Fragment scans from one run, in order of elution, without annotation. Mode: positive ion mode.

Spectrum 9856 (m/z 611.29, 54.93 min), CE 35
195.19: 12.0
196.24: 6.5
224.36: 4.6
236.16: 5.1
237.30: 4.9
365.30: 7.1
366.29: 12.8
367.32: 9.7
369.16: 7.3
370.18: 8.8
397.23: 34.6
398.25: 67.2
399.27: 65.3
436.22: 5.0
437.13: 8.4
438.15: 10.2
448.23: 21.8
449.21: 67.9
450.26: 100.0
579.31: 33.7
593.48: 4.7
594.25: 5.2

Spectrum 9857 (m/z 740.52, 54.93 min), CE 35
599.41: 100.0

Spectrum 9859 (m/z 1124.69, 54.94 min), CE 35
995.53: 7.3
1038.63: 3.7
1066.53: 100.0
1096.57: 3.6
1106.58: 22.6

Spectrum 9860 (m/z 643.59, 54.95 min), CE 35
193.56: 3.0
278.19: 2.9
293.24: 2.6
303.13: 2.6
355.22: 5.1
356.06: 4.3
413.05: 7.0
430.19: 2.4
431.33: 18.7
432.48: 2.7
447.61: 2.2
448.33: 3.3
451.27: 3.6
474.77: 2.1
478.24: 6.9
486.49: 2.0
597.19: 2.3
612.11: 2.4
615.15: 6.9
625.22: 100.0
626.25: 13.1
627.37: 2.9

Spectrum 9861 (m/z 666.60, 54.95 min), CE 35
210.31: 23.2
256.36: 17.4
334.80: 20.1
345.93: 43.6
405.41: 35.4
411.27: 21.9
414.38: 67.4
454.36: 17.7
469.13: 16.9
484.24: 12.8
492.56: 21.2
501.37: 100.0
520.68: 37.5
535.22: 18.9
550.69: 18.9
553.48: 13.3
557.65: 20.9
607.41: 17.5
610.38: 47.8
617.48: 14.4
621.36: 14.9
658.07: 39.1

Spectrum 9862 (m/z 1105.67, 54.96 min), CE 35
654.50: 4.6
722.36: 11.0
749.42: 12.8
765.44: 8.1
768.52: 6.6
781.51: 4.2
785.29: 5.6
819.47: 7.3
862.92: 11.9
863.53: 25.6
864.52: 5.9
896.51: 17.6
897.64: 3.7
906.52: 6.5
948.56: 44.0
949.59: 11.8
957.49: 4.7
994.58: 30.8
995.72: 8.2
1061.62: 15.3
1077.63: 100.0
1078.70: 23.8

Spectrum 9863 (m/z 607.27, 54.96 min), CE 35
363.29: 8.4
395.18: 100.0
396.13: 5.4
547.35: 4.0
575.15: 2.5

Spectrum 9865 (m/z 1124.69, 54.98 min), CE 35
864.48: 2.1
995.56: 5.9
1038.57: 4.6
1066.54: 100.0
1096.50: 4.0
1106.59: 23.9

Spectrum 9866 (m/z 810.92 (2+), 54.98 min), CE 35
519.31: 2.6
533.40: 4.7
665.72: 8.0
666.54: 5.8
679.98: 56.1
680.85: 6.0
722.57: 14.7
727.61: 5.5
736.54: 100.0
737.40: 12.6
788.02: 15.6
793.10: 7.1
793.88: 3.3
801.42: 3.0
994.58: 4.7
1065.50: 7.2
1066.57: 4.1
1164.43: 16.3
1165.54: 7.6
1166.73: 2.7
1221.56: 6.0
1222.53: 3.7

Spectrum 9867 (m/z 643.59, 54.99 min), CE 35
195.12: 16.6
224.31: 4.4
399.23: 9.5
401.33: 5.9
431.16: 41.6
432.28: 5.9
436.16: 4.1
437.18: 4.6
450.15: 9.8
478.25: 31.2
479.18: 10.7
491.19: 5.3
519.39: 4.3
531.98: 5.7
560.77: 7.0
597.64: 8.2
598.63: 6.9
609.02: 4.1
611.42: 9.0
615.22: 4.4
625.26: 100.0
626.54: 10.0

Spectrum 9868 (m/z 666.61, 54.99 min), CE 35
276.36: 10.6
335.14: 10.4
345.49: 45.5
411.24: 10.8
412.32: 12.2
414.35: 19.6
448.23: 11.6
480.30: 10.1
499.27: 57.6
500.51: 100.0
501.51: 36.0
517.73: 30.2
551.09: 22.4
553.34: 18.7
585.39: 13.3
586.73: 9.7
610.50: 23.1
615.43: 12.9
633.20: 8.4
639.29: 25.9
649.06: 16.4
658.75: 8.7

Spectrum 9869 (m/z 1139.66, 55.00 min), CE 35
1010.56: 4.7
1053.54: 3.2
1081.57: 100.0
1111.55: 2.8
1121.59: 36.7

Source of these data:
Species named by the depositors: Spinacia oleracea
Acquired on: LTQ-FT (Thermo Fisher Scientific)
Run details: cultivar: Nihon; organism: Spinacia oleracea; tissue: leaf
Title: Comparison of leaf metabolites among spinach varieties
